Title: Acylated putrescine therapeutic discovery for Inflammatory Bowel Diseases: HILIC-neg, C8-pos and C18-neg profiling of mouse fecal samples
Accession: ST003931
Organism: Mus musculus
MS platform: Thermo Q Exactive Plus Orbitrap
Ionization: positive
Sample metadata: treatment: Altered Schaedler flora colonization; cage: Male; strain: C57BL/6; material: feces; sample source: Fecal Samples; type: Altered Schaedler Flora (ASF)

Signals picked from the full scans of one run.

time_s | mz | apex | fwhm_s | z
272 | 344.225 | 2.3e6 | 7 | -
273 | 394.329 | 1.4e6 | 8 | 1
273 | 313.274 | 1.6e6 | 8 | 1
274 | 312.326 | 1.9e6 | 8 | 1
275 | 400.342 | 2.6e6 | 4 | 1
275 | 236.072 | 1.0e7 | 53 | 1
276 | 344.316 | 2.5e6 | 5 | 1
280 | 375.251 | 1.6e7 | 4 | 1
280 | 353.269 | 1.0e7 | 4 | 1
280 | 467.313 | 3.3e6 | 6 | 1
281 | 346.276 | 1.6e6 | 4 | 1
282 | 325.235 | 6.4e7 | 6 | 1
282 | 303.253 | 4.1e7 | 4 | 1
282 | 285.242 | 3.4e7 | 4 | 1
282 | 627.481 | 9.8e6 | 3 | 1
282 | 320.280 | 5.8e6 | 4 | 1
282 | 341.209 | 2.0e6 | 7 | 1
282 | 334.295 | 1.6e6 | 4 | 1
282 | 520.340 | 4.4e7 | 3 | 1
282 | 538.318 | 3.0e6 | 7 | 1
283 | 283.263 | 3.4e6 | 5 | 1
283 | 542.322 | 3.1e6 | 3 | 1
283 | 380.337 | 1.9e6 | 7 | 1
283 | 424.363 | 4.3e6 | 7 | -
285 | 426.358 | 2.0e6 | 4 | 1
286 | 502.317 | 5.4e7 | 4 | 1
286 | 485.290 | 2.9e7 | 4 | 1
286 | 507.272 | 5.5e6 | 4 | 1
286 | 337.201 | 1.6e6 | 4 | 1
286 | 516.332 | 6.7e6 | 4 | 1
286 | 543.344 | 6.4e6 | 4 | 1
286 | 512.416 | 2.5e6 | 7 | 1
286 | 528.313 | 1.8e6 | 4 | -
286 | 468.390 | 4.2e6 | 8 | 1
288 | 358.241 | 1.4e6 | 6 | 1
288 | 358.368 | 9.7e6 | 4 | 1
289 | 236.072 | 9.8e6 | 13 | 1
292 | 352.321 | 3.8e6 | 7 | 1
292 | 374.303 | 1.9e6 | 7 | 1
293 | 496.340 | 6.7e7 | 4 | 1
293 | 518.322 | 6.7e6 | 3 | 1
293 | 324.290 | 1.2e7 | 4 | 1
293 | 346.272 | 5.2e6 | 4 | 1
294 | 454.293 | 2.8e6 | 4 | 1
297 | 420.332 | 4.4e6 | 6 | -
297 | 339.251 | 3.2e6 | 5 | 1
297 | 317.269 | 3.8e6 | 4 | 1
298 | 299.258 | 2.6e6 | 4 | 1
298 | 735.577 | 2.9e6 | 3 | -
298 | 740.533 | 2.6e6 | 4 | 1
298 | 281.247 | 1.6e6 | 4 | 1
298 | 775.601 | 1.4e6 | 3 | 1
299 | 731.544 | 1.4e6 | 4 | 1
299 | 377.266 | 1.5e8 | 5 | 1
299 | 355.284 | 1.4e8 | 4 | 1
299 | 263.237 | 5.4e7 | 3 | 1
299 | 337.274 | 5.2e7 | 3 | 1
299 | 372.311 | 4.9e7 | 4 | 1
299 | 245.226 | 1.6e7 | 3 | 1
299 | 386.326 | 8.7e6 | 5 | 1
299 | 734.574 | 6.1e6 | 3 | -
299 | 739.530 | 5.8e6 | 3 | -
299 | 398.307 | 5.0e6 | 5 | 1
299 | 738.533 | 1.5e6 | 4 | -
299 | 733.578 | 1.4e6 | 2 | -
299 | 336.326 | 3.1e6 | 7 | 1
299 | 412.323 | 2.8e6 | 5 | 1
299 | 482.405 | 2.2e6 | 10 | -
299 | 393.240 | 4.4e6 | 9 | 1
301 | 438.379 | 2.6e6 | 10 | 1
301 | 394.353 | 1.6e6 | 10 | 1
303 | 300.290 | 2.2e6 | 5 | 1
303 | 522.356 | 3.3e7 | 4 | 1
303 | 544.338 | 2.5e6 | 4 | 1
305 | 296.259 | 5.0e6 | 4 | 1
305 | 301.214 | 1.5e6 | 3 | 1
305 | 469.346 | 1.5e6 | 5 | 1
305 | 256.264 | 4.2e7 | 6 | 1
305 | 278.246 | 5.4e6 | 5 | 1
306 | 236.072 | 8.2e6 | 9 | 1
309 | 510.356 | 5.2e7 | 5 | 1
309 | 532.338 | 4.2e6 | 3 | 1
309 | 471.345 | 2.7e6 | 4 | 1
310 | 566.349 | 3.0e6 | 4 | 1
312 | 362.326 | 8.6e6 | 4 | 1
312 | 480.345 | 4.3e6 | 3 | 1
312 | 727.600 | 2.3e6 | 3 | 1
312 | 374.307 | 9.0e6 | 3 | -
312 | 482.361 | 4.3e6 | 3 | 1
312 | 388.323 | 3.9e6 | 3 | 1
312 | 373.311 | 2.3e6 | 12 | -
312 | 700.590 | 1.4e6 | 3 | 1
313 | 712.514 | 1.5e6 | 6 | -
313 | 438.298 | 3.6e6 | 4 | -
313 | 375.311 | 1.7e6 | 12 | -
314 | 713.511 | 6.8e6 | 6 | 1
314 | 690.533 | 6.2e6 | 6 | -
314 | 688.580 | 4.6e6 | 8 | -
314 | 353.266 | 3.6e8 | 8 | 1
314 | 683.543 | 1.3e8 | 7 | 1
314 | 691.529 | 2.8e7 | 6 | 1
314 | 369.240 | 6.9e6 | 9 | -
314 | 745.514 | 5.6e6 | 7 | 1
314 | 326.306 | 4.5e6 | 3 | 1
314 | 651.536 | 2.1e6 | 3 | -
314 | 348.311 | 5.8e8 | 5 | 1
314 | 221.226 | 1.2e7 | 5 | -
314 | 271.263 | 9.9e6 | 5 | -
314 | 332.267 | 3.4e6 | 5 | -
314 | 316.283 | 3.0e6 | 4 | -
314 | 332.271 | 2.6e6 | 5 | -
314 | 332.308 | 2.4e6 | 3 | -
315 | 654.332 | 2.7e6 | 4 | 1
315 | 1043.789 | 1.5e6 | 6 | -
315 | 313.274 | 1.3e9 | 5 | 1
315 | 515.396 | 9.6e6 | 3 | 2
315 | 680.535 | 5.8e6 | 3 | 2
315 | 222.230 | 2.0e6 | 5 | -
315 | 1037.773 | 1.8e6 | 3 | -
315 | 331.284 | 2.2e9 | 5 | 1
315 | 239.237 | 8.1e7 | 5 | 1
315 | 526.314 | 4.7e6 | 3 | -
316 | 257.247 | 3.6e7 | 5 | 1
316 | 370.244 | 1.6e6 | 8 | -
316 | 685.578 | 1.1e7 | 8 | -
316 | 355.272 | 9.3e6 | 8 | -
316 | 272.266 | 3.2e6 | 4 | -
316 | 681.537 | 3.0e6 | 3 | -
317 | 415.237 | 2.9e6 | 10 | -
317 | 353.284 | 1.8e6 | 2 | -
317 | 759.529 | 1.5e6 | 7 | -
317 | 686.574 | 3.9e7 | 8 | 1
317 | 707.503 | 1.5e6 | 3 | -
317 | 429.253 | 1.8e6 | 5 | -
319 | 388.323 | 3.3e6 | 6 | -
320 | 711.594 | 1.7e6 | 3 | -
320 | 712.590 | 6.5e6 | 3 | 1
320 | 566.349 | 1.5e6 | 4 | -
320 | 247.242 | 2.3e6 | 4 | 1
321 | 374.326 | 1.2e7 | 5 | 1
321 | 709.560 | 1.0e7 | 3 | 1
321 | 357.300 | 9.0e7 | 4 | 1
321 | 379.282 | 3.7e7 | 6 | 1
321 | 339.289 | 3.4e7 | 4 | 1
321 | 265.253 | 1.3e7 | 4 | 1
321 | 388.342 | 2.2e6 | 3 | 1
321 | 283.263 | 1.4e6 | 5 | -
321 | 400.323 | 1.9e6 | 3 | 1
322 | 346.274 | 3.8e6 | 4 | 1
322 | 717.545 | 6.3e6 | 4 | 1
322 | 743.561 | 1.6e6 | 3 | 1
322 | 716.549 | 1.6e6 | 5 | -
323 | 464.314 | 1.9e6 | 4 | 1
323 | 322.274 | 3.9e6 | 3 | 1
324 | 599.435 | 5.4e6 | 4 | -
324 | 379.264 | 3.8e6 | 4 | 1
324 | 319.194 | 3.0e6 | 5 | 1
324 | 405.278 | 1.7e6 | 3 | 1
324 | 943.715 | 1.5e6 | 2 | 1
324 | 327.229 | 1.5e6 | 3 | 1
324 | 445.368 | 1.7e6 | 5 | 1
324 | 605.452 | 2.1e6 | 4 | 1
324 | 298.274 | 8.7e6 | 4 | 1
324 | 325.211 | 6.6e6 | 5 | 1
324 | 303.229 | 4.5e6 | 3 | -
324 | 600.438 | 2.3e6 | 4 | -
324 | 485.360 | 1.8e6 | 4 | 1
325 | 621.417 | 3.2e6 | 5 | 1
325 | 428.316 | 2.0e6 | 3 | -
326 | 363.253 | 1.4e7 | 6 | 1
326 | 546.353 | 8.4e6 | 4 | 1
326 | 256.263 | 2.9e6 | 34 | 1
326 | 524.371 | 5.4e7 | 4 | 1
328 | 482.324 | 7.9e6 | 4 | 1
332 | 444.380 | 1.6e6 | 5 | 1
332 | 408.309 | 7.5e6 | 5 | 1
332 | 417.369 | 2.1e6 | 5 | 1
333 | 367.282 | 2.2e7 | 5 | 1
333 | 345.300 | 1.0e7 | 5 | 1
333 | 362.327 | 4.2e6 | 5 | 1
333 | 327.290 | 4.2e6 | 5 | 1
333 | 485.361 | 3.2e6 | 4 | 1
335 | 427.357 | 2.7e6 | 5 | 1
336 | 445.368 | 2.2e6 | 6 | 1
336 | 550.387 | 2.5e6 | 4 | 1
337 | 551.435 | 2.2e6 | 3 | 1
338 | 301.211 | 1.9e6 | 4 | 1
338 | 491.292 | 1.4e6 | 3 | 1
339 | 226.180 | 2.2e6 | 32 | -
340 | 401.342 | 2.0e6 | 5 | 1
340 | 441.334 | 1.6e6 | 4 | 1
340 | 228.196 | 1.0e7 | 5 | 1
340 | 236.072 | 8.7e6 | 22 | -
340 | 244.191 | 3.0e6 | 5 | 1
340 | 242.211 | 2.9e6 | 5 | 1
340 | 337.271 | 2.6e6 | 4 | 1
340 | 317.305 | 2.5e6 | 4 | 1
340 | 417.369 | 2.4e6 | 4 | 1
340 | 409.312 | 1.5e6 | 4 | -
341 | 339.287 | 6.9e6 | 4 | 1
